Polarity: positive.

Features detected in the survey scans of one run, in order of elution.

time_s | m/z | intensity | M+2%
1076 | 225.902 | 3.2e1 | -
1076 | 213.903 | 1.5e1 | -
1076 | 136.972 | 1.3e1 | -
1077 | 597.674 | 2.7e1 | -
1077 | 122.972 | 1.7e1 | -
1078 | 244.888 | 2.6e1 | -
1078 | 131.983 | 2.6e1 | -
1078 | 496.744 | 1.9e1 | -
1078 | 185.937 | 1.7e1 | -
1078 | 160.977 | 1.5e1 | -
1079 | 639.648 | 2.3e1 | -
1079 | 421.809 | 1.9e1 | -
1079 | 208.432 | 1.4e1 | -
1079 | 488.726 | 1.3e1 | -
1080 | 179.005 | 2.6e1 | -
1080 | 444.786 | 2.2e1 | -
1080 | 679.605 | 1.9e1 | -
1080 | 777.560 | 9.1e0 | -
1081 | 201.018 | 2.1e1 | -
1081 | 641.644 | 2.1e1 | -
1081 | 509.728 | 1.8e1 | -
1081 | 483.718 | 1.6e1 | -
1081 | 621.626 | 1.1e1 | -
1082 | 525.713 | 3.2e1 | -
1082 | 274.879 | 2.4e1 | -
1082 | 666.609 | 2.1e1 | -
1083 | 255.868 | 3.3e1 | -
1083 | 449.797 | 2.6e1 | -
1083 | 642.641 | 2.6e1 | -
1083 | 521.712 | 2.4e1 | -
1083 | 518.700 | 1.9e1 | -
1083 | 520.706 | 1.8e1 | -
1083 | 624.636 | 1.8e1 | -
1085 | 187.938 | 2.2e1 | -
1085 | 440.776 | 2.2e1 | -
1085 | 401.771 | 2.2e1 | -
1085 | 836.504 | 1.2e1 | -
1086 | 441.793 | 2.7e1 | -
1086 | 654.648 | 1.8e1 | -
1086 | 811.501 | 1.5e1 | -
1086 | 635.641 | 1.3e1 | -
1087 | 519.703 | 2.6e1 | -
1087 | 110.981 | 1.2e1 | -
1088 | 439.795 | 3.3e1 | -
1088 | 155.984 | 1.1e1 | -
1089 | 593.647 | 2.1e1 | -
1089 | 550.697 | 1.6e1 | -
1090 | 545.675 | 1.5e1 | -
1090 | 179.002 | 1.2e1 | -
1091 | 287.906 | 3.0e1 | -
1091 | 381.868 | 1.1e1 | -
1091 | 681.595 | 9.1e0 | -
1091 | 420.794 | 9.0e0 | -
1092 | 441.784 | 2.8e1 | -
1092 | 386.858 | 1.5e1 | -
1094 | 343.918 | 1.2e1 | -
1094 | 344.828 | 5.1e0 | -
1096 | 384.867 | 2.5e1 | -
1096 | 297.880 | 1.1e1 | -
1096 | 490.786 | 1.1e1 | -
1096 | 297.108 | 1.0e1 | -
1096 | 630.623 | 7.1e0 | -
1097 | 306.890 | 2.6e1 | -
1097 | 546.680 | 1.6e1 | -
1097 | 124.968 | 1.3e1 | -
1097 | 326.865 | 1.3e1 | -
1098 | 380.867 | 1.7e1 | -
1098 | 256.869 | 1.6e1 | -
1098 | 381.862 | 1.4e1 | -
1099 | 291.838 | 1.5e1 | -
1099 | 236.953 | 1.1e1 | -
1099 | 195.923 | 9.1e0 | -
1100 | 445.784 | 1.9e1 | -
1100 | 443.793 | 1.7e1 | -
1101 | 133.980 | 1.3e1 | -
1101 | 422.792 | 6.1e0 | -
1102 | 767.559 | 5.1e0 | -
1103 | 382.864 | 2.1e1 | -
1103 | 297.884 | 1.2e1 | -
1103 | 272.881 | 8.1e0 | -
1103 | 118.962 | 6.1e0 | -
1104 | 138.984 | 2.4e1 | -
1104 | 450.787 | 8.1e0 | -
1105 | 144.967 | 9.1e0 | -
1106 | 260.895 | 1.3e1 | -
1106 | 379.869 | 1.3e1 | -
1106 | 334.860 | 1.1e1 | -
1107 | 125.976 | 1.8e1 | -
1107 | 339.832 | 9.1e0 | -
1107 | 155.978 | 9.1e0 | -
1107 | 340.832 | 6.1e0 | -
1108 | 341.839 | 1.3e1 | -
1108 | 523.707 | 4.1e0 | -
1109 | 304.871 | 1.8e1 | -
1109 | 385.867 | 1.5e1 | -
1109 | 139.972 | 1.2e1 | -
1109 | 332.858 | 1.0e1 | -
1110 | 298.870 | 2.2e1 | -
1110 | 729.601 | 5.1e0 | -
1110 | 486.759 | 4.1e0 | -
